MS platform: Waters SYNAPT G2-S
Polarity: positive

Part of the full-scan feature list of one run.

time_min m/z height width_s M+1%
12.33 395.195 5.9e2 3 -
12.33 505.221 5.4e2 2 -
12.33 503.209 5.4e2 2 -
12.33 772.343 4.8e2 10 -
12.33 647.293 4.2e2 8 -
12.33 280.114 7.3e2 11 -
12.33 610.806 4.5e2 2 59
12.33 279.131 4.3e2 7 -
12.33 480.213 7.1e2 4 -
12.33 485.199 5.7e2 7 -
12.34 533.235 7.3e2 7 -
12.34 908.245 6.5e2 7 -
12.34 242.281 5.5e2 13 -
12.34 556.238 7.1e2 6 -
12.34 604.273 6.5e2 4 -
12.34 675.301 4.3e2 5 -
12.35 505.229 5.6e2 7 -
12.35 409.176 6.8e2 21 -
12.35 309.004 5.4e2 20 -
12.35 564.263 4.7e2 18 -
12.36 573.224 5.9e2 4 -
12.39 432.175 8.4e2 4 -
12.39 304.081 5.0e2 8 -
12.41 719.324 5.6e2 3 -
12.41 670.263 5.3e2 15 -
12.41 272.091 4.9e2 9 -
12.42 295.125 5.0e2 10 -
12.42 241.269 5.9e2 5 -
12.42 588.205 5.4e2 6 -
12.42 701.305 6.8e2 4 -
12.42 463.190 4.3e2 4 -
12.43 329.101 6.9e2 13 -
12.43 286.306 4.5e2 14 -
12.43 397.138 6.8e2 5 -
12.44 324.141 5.9e2 5 -
12.44 159.045 4.6e2 17 -
12.44 374.138 4.8e2 2 -
12.44 489.192 4.4e2 4 -
12.44 409.172 6.6e2 3 -
12.44 611.173 5.4e2 2 -
12.45 577.245 8.0e2 5 -
12.45 560.239 5.6e2 11 -
12.45 575.287 5.5e2 5 -
12.45 631.264 5.4e2 2 -
12.45 488.190 5.0e2 4 -
12.45 452.197 4.6e2 9 -
12.45 363.155 4.3e2 13 -
12.45 515.205 6.9e2 2 -
12.45 551.249 5.4e2 16 -
12.45 351.148 5.1e2 1 -
12.46 417.165 7.6e2 2 -
12.46 576.263 6.8e2 14 -
12.46 471.171 5.7e2 7 -
12.46 352.210 5.6e2 2 -
12.46 361.137 4.9e2 3 -
12.46 604.264 4.8e2 2 -
12.46 307.124 7.8e2 4 -
12.46 906.238 6.7e2 3 -
12.46 980.264 4.7e2 3 -
12.46 378.160 4.3e2 25 -
12.46 493.226 6.8e2 6 -
12.47 595.255 5.1e2 7 -
12.47 573.229 5.0e2 7 -
12.47 462.179 4.2e2 2 -
12.48 486.185 5.2e2 3 -
12.48 489.181 4.3e2 2 -
12.48 556.231 6.2e2 5 -
12.48 599.227 5.2e2 2 -
12.48 433.161 4.9e2 3 -
12.48 610.804 4.8e2 4 -
12.48 523.236 5.0e2 13 -
12.48 474.180 4.3e2 8 -
12.49 644.264 5.1e2 6 -
12.50 351.151 6.7e2 10 -
12.50 307.127 6.2e2 1 -
12.50 745.343 6.0e2 6 -
12.50 422.189 5.8e2 5 -
12.50 320.112 5.1e2 5 -
12.50 194.116 7.8e2 3 -
12.50 409.176 7.7e2 16 -
12.50 648.279 7.2e2 7 -
12.50 170.975 6.5e2 1 -
12.50 270.141 6.0e2 17 -
12.50 611.175 4.4e2 3 -
12.50 906.245 6.8e2 6 -
12.50 480.219 5.1e2 3 -
12.50 560.229 4.9e2 3 -
12.50 183.080 4.2e2 2 -
12.51 152.069 6.0e2 14 -
12.52 397.137 4.6e2 3 -
12.53 304.080 5.3e2 23 -
12.53 981.264 4.2e2 6 -
12.53 347.130 4.2e2 6 -
12.53 433.158 6.3e2 3 -
12.53 908.241 5.4e2 6 -
12.53 480.214 5.3e2 1 -
12.53 646.322 4.5e2 6 -
12.53 505.232 4.4e2 3 -
12.53 329.105 7.4e2 2 -
12.53 631.262 6.7e2 3 -
